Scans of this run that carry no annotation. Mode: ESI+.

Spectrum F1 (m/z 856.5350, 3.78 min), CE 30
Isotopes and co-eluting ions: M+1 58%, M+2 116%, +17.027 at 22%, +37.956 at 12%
104.107 2
125.000 2
184.073 100
185.077 3
673.442 1
810.488 2
856.540 4

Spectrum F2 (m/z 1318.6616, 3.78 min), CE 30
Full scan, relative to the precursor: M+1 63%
184.074 100
209.138 66
240.071 75
311.291 77

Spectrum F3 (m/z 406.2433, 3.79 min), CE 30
88.112 79
89.865 92
119.891 72
123.116 100
130.861 77
166.917 83
184.074 91
199.193 70

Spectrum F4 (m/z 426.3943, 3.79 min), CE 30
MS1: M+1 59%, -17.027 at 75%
109.101 56
123.117 66
164.886 43
184.073 67
202.108 100
216.124 92
318.881 44

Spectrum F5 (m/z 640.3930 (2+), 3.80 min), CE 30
202.107 19
216.123 100
284.185 10
284.682 12
285.183 12
298.201 15
391.743 24
432.783 16
485.285 14
499.299 11
533.332 30
533.834 14
640.393 53
982.582 23

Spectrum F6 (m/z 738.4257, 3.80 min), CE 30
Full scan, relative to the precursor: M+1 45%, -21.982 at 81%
77.963 2
86.096 3
102.128 31
103.140 2
125.000 3
179.112 2
184.073 100
185.077 7
186.078 4
473.310 2
542.943 2

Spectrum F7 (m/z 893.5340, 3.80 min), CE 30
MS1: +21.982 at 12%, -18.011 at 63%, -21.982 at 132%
104.106 1
125.000 4
184.073 100
185.077 6
186.078 1
711.454 3
835.456 1
848.503 2

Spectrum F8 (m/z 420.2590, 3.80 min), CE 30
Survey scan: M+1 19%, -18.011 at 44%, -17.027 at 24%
77.874 28
99.044 32
184.073 100
284.082 31
360.147 32
405.861 33

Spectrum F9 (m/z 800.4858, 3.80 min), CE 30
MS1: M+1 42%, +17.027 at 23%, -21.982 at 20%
86.096 3
104.107 1
125.000 2
184.073 100
185.076 2
800.493 2

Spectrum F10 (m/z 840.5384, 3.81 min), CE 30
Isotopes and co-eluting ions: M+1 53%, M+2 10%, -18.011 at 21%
104.107 1
125.000 3
184.073 100
185.076 4
186.079 1
611.366 1
794.439 1
840.533 4

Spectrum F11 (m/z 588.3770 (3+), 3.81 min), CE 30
180.315 24
202.107 25
244.615 24
246.134 36
381.186 24
406.747 30
506.672 42
548.343 25
588.375 100
656.083 22
729.430 24
1508.630 23

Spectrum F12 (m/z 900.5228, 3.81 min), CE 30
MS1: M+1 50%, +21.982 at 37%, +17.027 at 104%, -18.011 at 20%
104.107 2
125.000 2
184.073 100
185.077 3
346.045 1
717.470 4
732.744 1
846.520 1

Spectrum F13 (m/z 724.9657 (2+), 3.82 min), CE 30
184.073 11
184.169 26
202.107 15
216.123 41
285.181 11
298.201 10
375.766 9
476.316 16
517.356 15
574.372 13
617.905 20
618.406 14
724.966 100
1151.729 12

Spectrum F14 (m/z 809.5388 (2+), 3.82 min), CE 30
166.158 9
184.073 34
184.169 40
202.108 10
285.180 8
385.270 12
517.357 11
617.903 16
658.945 24
659.446 17
759.495 14
759.993 10
809.539 100
1151.736 13

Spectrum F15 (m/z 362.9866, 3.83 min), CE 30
59.031 52
81.070 63
95.086 63
97.065 71
99.044 83
123.117 76
143.094 100
202.107 91

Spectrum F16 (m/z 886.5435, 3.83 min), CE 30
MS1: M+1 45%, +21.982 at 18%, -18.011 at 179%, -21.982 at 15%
104.107 1
125.000 2
184.073 100
185.077 3
886.543 1

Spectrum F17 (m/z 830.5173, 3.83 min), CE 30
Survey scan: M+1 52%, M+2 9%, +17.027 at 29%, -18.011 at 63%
104.106 1
125.000 2
184.073 100
185.076 3

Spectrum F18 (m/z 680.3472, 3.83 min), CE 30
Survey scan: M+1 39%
74.978 8
184.073 100
185.078 14
402.934 8
546.550 9
581.238 9

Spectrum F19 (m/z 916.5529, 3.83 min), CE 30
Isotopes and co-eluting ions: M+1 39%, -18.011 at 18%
104.107 1
125.000 3
125.163 1
176.148 1
184.073 100
185.077 3
234.767 1
347.345 1
615.391 1
733.467 2

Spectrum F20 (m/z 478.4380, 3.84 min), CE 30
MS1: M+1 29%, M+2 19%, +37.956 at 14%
99.044 6
121.026 5
189.935 6
478.438 100

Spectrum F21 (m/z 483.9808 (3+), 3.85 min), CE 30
185.129 47
202.108 57
216.123 61
284.185 66
284.683 100
285.185 52
334.730 86
335.233 36
337.332 41
392.827 31
412.274 93
450.955 32
483.984 93
585.374 47

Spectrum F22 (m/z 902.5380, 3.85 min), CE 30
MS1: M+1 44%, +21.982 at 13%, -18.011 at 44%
104.107 1
124.999 2
184.073 100
185.076 4

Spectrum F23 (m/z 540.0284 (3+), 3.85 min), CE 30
177.114 31
202.107 36
284.186 19
327.200 89
334.729 63
375.769 20
376.270 20
439.636 27
476.822 23
506.668 38
507.003 38
540.029 100
585.371 26
868.551 19

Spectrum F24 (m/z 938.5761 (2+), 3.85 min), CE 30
166.159 13
184.073 22
184.169 19
202.107 14
216.123 37
285.182 13
298.201 12
499.300 8
689.929 10
831.517 8
938.575 100
1578.949 10
1579.948 8
1692.953 8

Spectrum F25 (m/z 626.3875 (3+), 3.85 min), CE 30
166.158 9
184.171 10
202.107 34
216.123 36
285.184 15
325.725 9
334.729 18
485.281 11
499.302 9
555.018 18
626.388 100
629.334 10
789.985 11
847.494 9

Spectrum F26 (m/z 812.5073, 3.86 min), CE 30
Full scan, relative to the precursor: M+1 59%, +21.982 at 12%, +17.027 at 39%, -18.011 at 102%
86.096 4
184.073 100
185.077 3
376.911 1
812.516 3

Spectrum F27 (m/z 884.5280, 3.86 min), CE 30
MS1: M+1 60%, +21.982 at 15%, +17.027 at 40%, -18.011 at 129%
104.107 2
125.001 2
184.073 100
185.077 3
558.628 1
701.464 1
866.534 2

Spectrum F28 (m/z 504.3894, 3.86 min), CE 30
59.060 100
123.117 31
151.886 29
302.286 28

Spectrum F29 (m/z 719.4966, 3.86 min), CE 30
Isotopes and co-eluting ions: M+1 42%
82.867 3
86.097 5
100.112 9
184.073 100
185.077 8
223.285 3
270.091 3
308.243 3
642.411 7
660.419 18
719.494 12

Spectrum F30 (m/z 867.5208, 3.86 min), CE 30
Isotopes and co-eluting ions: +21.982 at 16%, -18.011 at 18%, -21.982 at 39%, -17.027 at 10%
125.000 2
154.193 1
184.073 100
185.077 6
311.740 1
734.355 1
835.412 1

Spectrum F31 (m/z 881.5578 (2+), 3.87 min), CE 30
184.073 100
184.169 23
185.076 9
202.108 7
246.133 20
285.182 7
517.354 6
617.911 7
698.461 11
730.964 10
759.498 6
868.546 6
881.562 68
1434.903 9

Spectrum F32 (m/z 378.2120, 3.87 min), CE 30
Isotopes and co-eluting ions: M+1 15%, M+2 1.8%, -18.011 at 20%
57.033 65
97.065 100
99.044 84
101.059 51
111.081 54
115.076 45
129.056 45
184.074 67
271.961 47
325.058 49
337.386 44

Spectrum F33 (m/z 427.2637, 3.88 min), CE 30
85.028 100
123.117 68
143.094 76
250.155 48
329.132 40
348.788 40

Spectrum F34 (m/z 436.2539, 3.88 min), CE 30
53.393 76
71.218 71
87.251 69
221.333 100
369.913 79

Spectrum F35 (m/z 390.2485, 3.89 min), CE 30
62.011 54
88.112 93
97.064 78
99.079 58
148.908 55
149.023 100
184.074 98
185.936 76
344.381 58

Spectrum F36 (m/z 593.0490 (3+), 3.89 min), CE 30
184.074 40
184.171 15
202.108 35
216.124 52
334.727 20
388.777 14
413.755 14
414.256 15
439.342 47
451.345 28
560.027 17
593.049 100
740.466 15
1383.862 14

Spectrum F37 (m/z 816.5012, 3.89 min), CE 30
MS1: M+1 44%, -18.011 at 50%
86.096 4
125.000 2
184.073 100
185.077 4
186.078 1
327.290 1
633.409 2

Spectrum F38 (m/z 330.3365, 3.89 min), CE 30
60.045 47
117.941 40
169.086 61
259.147 43
312.325 100
330.338 77

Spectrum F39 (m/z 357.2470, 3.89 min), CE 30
59.060 37
102.091 30
120.057 30
129.940 37
154.996 33
175.205 29
183.174 32
184.074 100
204.891 26
228.098 26
241.159 26
299.074 27
301.178 33

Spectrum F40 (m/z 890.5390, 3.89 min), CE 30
102.091 1
125.000 2
146.982 1
184.073 100
185.077 3
222.091 1
707.446 3
831.447 2

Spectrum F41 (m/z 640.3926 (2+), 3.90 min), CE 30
184.073 31
202.107 29
216.123 100
284.683 27
285.182 24
298.201 29
325.722 22
391.743 31
432.782 34
485.285 19
533.332 56
533.834 29
640.391 80
982.582 25

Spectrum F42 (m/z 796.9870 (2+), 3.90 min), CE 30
166.160 5
184.073 100
185.077 5
202.107 8
216.123 16
246.133 18
284.684 6
285.182 8
298.202 6
328.212 6
391.744 7
485.286 7
533.334 5
796.990 26

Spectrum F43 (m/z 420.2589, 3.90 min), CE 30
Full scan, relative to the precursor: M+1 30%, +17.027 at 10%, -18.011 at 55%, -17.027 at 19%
56.042 81
99.044 77
147.906 70
184.074 87
195.065 73
307.877 100
373.022 83

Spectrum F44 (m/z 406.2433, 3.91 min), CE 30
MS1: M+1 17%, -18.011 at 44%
52.011 66
76.031 70
128.077 81
129.020 100
136.915 73
177.966 76

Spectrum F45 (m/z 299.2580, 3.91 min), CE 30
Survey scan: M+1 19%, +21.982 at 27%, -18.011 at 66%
61.530 59
78.256 59
134.014 54
205.203 72
299.260 100

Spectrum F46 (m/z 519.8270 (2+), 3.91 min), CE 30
113.482 35
123.117 91
184.075 33
202.107 36
216.123 56
258.170 40
270.492 28
284.683 70
285.183 34
308.876 31
338.153 32
391.746 100
412.768 63
519.827 79

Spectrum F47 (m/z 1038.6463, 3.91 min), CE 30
120.938 21
144.816 20
166.158 22
184.074 29
216.123 74
258.170 78
281.045 22
285.181 24
298.203 26
474.838 20
639.144 22
709.059 20
1038.635 100

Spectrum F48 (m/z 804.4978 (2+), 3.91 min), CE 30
159.065 5
184.073 100
216.123 32
298.199 10
413.758 7
555.347 9
555.848 6
596.388 6
696.933 7
697.442 7
804.498 38
1026.613 6
1309.788 6
1310.795 5

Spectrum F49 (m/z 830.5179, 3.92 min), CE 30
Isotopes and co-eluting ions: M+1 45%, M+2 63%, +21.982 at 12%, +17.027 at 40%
104.107 1
125.000 2
184.073 100
185.076 3
186.077 1

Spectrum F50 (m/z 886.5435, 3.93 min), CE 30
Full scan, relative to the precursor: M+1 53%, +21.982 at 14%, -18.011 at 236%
104.107 1
125.000 2
184.073 100
185.077 3
186.077 1
886.546 2

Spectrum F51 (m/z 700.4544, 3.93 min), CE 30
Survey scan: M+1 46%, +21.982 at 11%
86.097 4
116.905 2
147.992 2
184.073 100
185.077 3
185.936 2
189.057 2
343.672 2
700.451 5

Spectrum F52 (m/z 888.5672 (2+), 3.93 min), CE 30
166.159 3
184.073 100
184.169 10
185.077 5
202.107 5
216.123 11
285.182 3
298.202 3
385.270 3
639.922 3
738.475 4
782.010 3
888.569 44
1593.960 3

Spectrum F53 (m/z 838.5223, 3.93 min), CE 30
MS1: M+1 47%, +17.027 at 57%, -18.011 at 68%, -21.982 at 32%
104.107 2
125.000 3
184.073 100
185.077 9
186.080 1
313.895 1
337.699 1
656.446 1
780.448 2

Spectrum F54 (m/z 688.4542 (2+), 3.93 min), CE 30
144.103 5
146.721 2
177.112 3
184.073 100
185.077 6
206.284 2
518.335 2
547.392 4
604.743 2
688.457 8

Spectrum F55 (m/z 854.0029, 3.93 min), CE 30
123.116 8
124.999 2
159.065 2
166.158 4
184.073 100
185.076 7
202.107 6
216.123 20
285.181 4
298.202 4
346.150 2
485.287 2
499.304 2
854.001 3

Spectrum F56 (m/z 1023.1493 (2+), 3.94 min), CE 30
158.047 9
166.160 9
178.733 8
184.170 36
202.310 9
302.194 10
368.265 12
385.271 10
559.546 10
568.357 10
973.602 10
1023.159 100
1862.056 15

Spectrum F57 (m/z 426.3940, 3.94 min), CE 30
88.112 73
97.065 55
109.101 55
184.074 100
236.863 43

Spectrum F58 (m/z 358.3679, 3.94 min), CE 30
59.060 23
81.873 18
88.112 44
102.128 21
177.160 19
358.370 100

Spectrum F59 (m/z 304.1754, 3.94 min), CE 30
52.008 85
64.984 95
65.863 83
81.251 100
84.453 81

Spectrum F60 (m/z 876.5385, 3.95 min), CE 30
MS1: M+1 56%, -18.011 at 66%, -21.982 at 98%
104.107 1
125.000 2
184.073 100
185.076 3
693.467 4
817.451 2
876.535 2

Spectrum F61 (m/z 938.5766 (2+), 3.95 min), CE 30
166.159 23
184.074 39
184.169 40
202.108 17
216.123 43
285.181 16
298.201 12
689.931 9
788.481 12
831.513 9
888.536 9
889.040 11
938.577 100
1579.943 9

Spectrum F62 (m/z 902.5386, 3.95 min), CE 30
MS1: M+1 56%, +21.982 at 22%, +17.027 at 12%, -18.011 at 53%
104.107 1
125.000 3
184.073 100
185.077 3
620.392 2
712.450 1

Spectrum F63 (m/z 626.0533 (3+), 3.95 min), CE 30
173.823 15
184.073 88
202.107 32
216.124 47
284.686 22
391.569 15
406.751 32
414.073 16
485.288 25
567.361 18
626.053 100
790.987 16
1305.498 16
1825.697 16

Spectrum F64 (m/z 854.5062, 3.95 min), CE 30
123.117 9
125.000 2
159.065 2
166.159 3
184.073 100
185.076 5
202.107 6
216.123 19
284.185 2
285.181 5
298.201 4
485.283 2
499.299 2
746.946 2

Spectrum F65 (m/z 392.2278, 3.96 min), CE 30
68.922 41
71.085 66
88.112 91
95.085 47
97.065 88
99.044 53
113.059 43
118.880 39
123.080 40
149.023 100
184.073 46
252.838 42

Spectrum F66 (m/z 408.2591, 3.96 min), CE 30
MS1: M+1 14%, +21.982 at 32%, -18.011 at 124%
89.059 81
97.064 42
113.059 37
184.073 50
195.124 100

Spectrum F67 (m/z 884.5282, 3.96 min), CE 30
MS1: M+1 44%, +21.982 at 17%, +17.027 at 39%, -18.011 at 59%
104.107 1
125.000 2
184.073 100
185.077 2
453.397 1
701.470 2

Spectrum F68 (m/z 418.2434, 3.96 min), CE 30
58.415 46
65.500 48
79.872 42
88.112 100
153.412 42
264.674 43

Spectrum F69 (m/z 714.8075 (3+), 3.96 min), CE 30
166.159 5
184.073 100
184.169 6
185.076 5
202.107 9
284.185 4
285.183 6
312.714 5
325.722 4
341.243 3
454.301 4
476.318 4
485.284 4
714.807 34

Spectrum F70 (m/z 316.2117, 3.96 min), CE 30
102.091 61
111.044 70
118.925 57
316.209 100

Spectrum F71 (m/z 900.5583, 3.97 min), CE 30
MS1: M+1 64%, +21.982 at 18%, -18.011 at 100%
104.107 2
184.043 2
184.073 100
270.936 1
717.464 4
864.550 2

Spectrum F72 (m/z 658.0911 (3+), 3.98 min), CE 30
184.073 14
202.107 35
216.123 42
284.185 16
285.183 14
312.714 41
325.722 11
341.244 15
454.303 11
485.287 18
586.384 11
586.719 14
658.090 100
824.529 11

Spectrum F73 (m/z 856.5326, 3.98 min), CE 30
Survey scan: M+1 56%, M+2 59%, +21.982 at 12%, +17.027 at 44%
104.107 1
125.000 2
184.073 100
185.077 4
673.443 3

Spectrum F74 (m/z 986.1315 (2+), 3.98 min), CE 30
166.159 40
202.107 33
216.123 45
284.185 16
285.181 28
298.201 35
312.714 15
341.244 22
423.322 22
485.285 18
581.383 17
706.500 15
986.131 100
1675.084 17

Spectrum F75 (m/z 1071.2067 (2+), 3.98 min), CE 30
166.158 15
184.169 22
202.107 10
285.180 11
341.245 14
367.260 7
385.270 9
423.321 9
920.107 7
1033.703 11
1034.709 16
1035.715 8
1071.206 100
1718.108 7

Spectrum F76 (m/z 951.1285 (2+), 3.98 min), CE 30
184.074 13
202.107 12
385.269 30
658.945 11
668.445 10
759.997 10
800.539 10
801.036 17
951.129 100
952.629 14
1434.913 10
1435.902 10
1718.100 17
1719.075 17

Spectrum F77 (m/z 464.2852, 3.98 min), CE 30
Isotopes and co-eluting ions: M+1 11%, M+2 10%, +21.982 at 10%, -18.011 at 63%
83.881 95
214.814 93
246.265 100
387.332 87

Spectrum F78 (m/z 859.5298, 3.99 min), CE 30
104.107 1
125.000 2
184.073 100
185.076 5
186.078 1
677.453 3

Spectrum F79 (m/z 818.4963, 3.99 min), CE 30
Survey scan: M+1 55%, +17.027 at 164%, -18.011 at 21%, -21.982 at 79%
86.096 3
123.117 2
125.000 2
184.073 100
185.077 4
262.132 1
635.432 3

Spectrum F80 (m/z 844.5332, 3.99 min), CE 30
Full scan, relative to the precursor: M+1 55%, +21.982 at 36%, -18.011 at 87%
125.000 2
184.073 100
185.077 3
661.441 2
798.476 1
844.536 3

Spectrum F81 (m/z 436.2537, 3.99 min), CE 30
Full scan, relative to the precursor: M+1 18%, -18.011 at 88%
59.060 52
80.113 35
155.118 87
172.145 100

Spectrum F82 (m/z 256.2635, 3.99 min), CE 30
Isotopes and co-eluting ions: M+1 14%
85.933 6
221.117 8
256.263 100

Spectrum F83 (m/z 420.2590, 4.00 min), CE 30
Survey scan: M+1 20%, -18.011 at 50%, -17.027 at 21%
69.070 71
73.989 69
86.045 79
88.112 100
123.080 75
180.062 72
184.073 68
279.865 63

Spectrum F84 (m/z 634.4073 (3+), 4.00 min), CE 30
184.073 100
202.107 9
284.185 5
334.727 11
375.765 7
385.269 5
476.317 12
476.818 5
493.387 8
534.359 5
634.417 58
859.546 10
860.053 12
868.558 9

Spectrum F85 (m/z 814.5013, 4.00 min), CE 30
86.096 4
104.107 1
125.000 2
184.073 100
185.076 3

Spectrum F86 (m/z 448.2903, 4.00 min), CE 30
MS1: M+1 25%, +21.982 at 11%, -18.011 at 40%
51.799 24
71.699 23
88.112 100
121.102 25
339.290 33

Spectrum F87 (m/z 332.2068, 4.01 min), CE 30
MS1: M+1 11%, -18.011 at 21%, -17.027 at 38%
169.086 99
169.843 62
228.178 71
332.210 100

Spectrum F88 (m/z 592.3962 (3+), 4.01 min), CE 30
184.052 5
184.073 100
185.078 3
202.107 3
216.123 5
356.742 3
413.757 2
451.343 3
559.350 3
592.392 6
739.991 3
740.472 3
820.848 3

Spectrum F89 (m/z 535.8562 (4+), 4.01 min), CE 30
184.073 76
202.108 49
216.123 44
284.683 50
285.187 28
312.716 33
334.730 34
397.929 23
485.285 34
517.359 100
517.859 80
518.358 51
535.857 63
868.560 29

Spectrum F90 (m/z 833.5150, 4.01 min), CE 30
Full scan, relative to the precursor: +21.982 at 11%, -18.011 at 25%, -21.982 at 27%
104.106 1
124.999 2
184.073 100
185.076 9
745.448 2

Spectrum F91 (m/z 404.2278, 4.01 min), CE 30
58.455 42
63.765 44
88.112 100
102.692 43
325.812 40

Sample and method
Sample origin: Caenorhabditis elegans
Acquired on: Thermo Orbitrap ID-X Tribrid
Sample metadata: time: day 1 adult; medium: NGM plates with OP50, 51 mM NaCl; genotype: wild type; method: positive mode lipidomics, C18; material: whole worms (day 1 adults); sample source: C.Elegans tissue
Title: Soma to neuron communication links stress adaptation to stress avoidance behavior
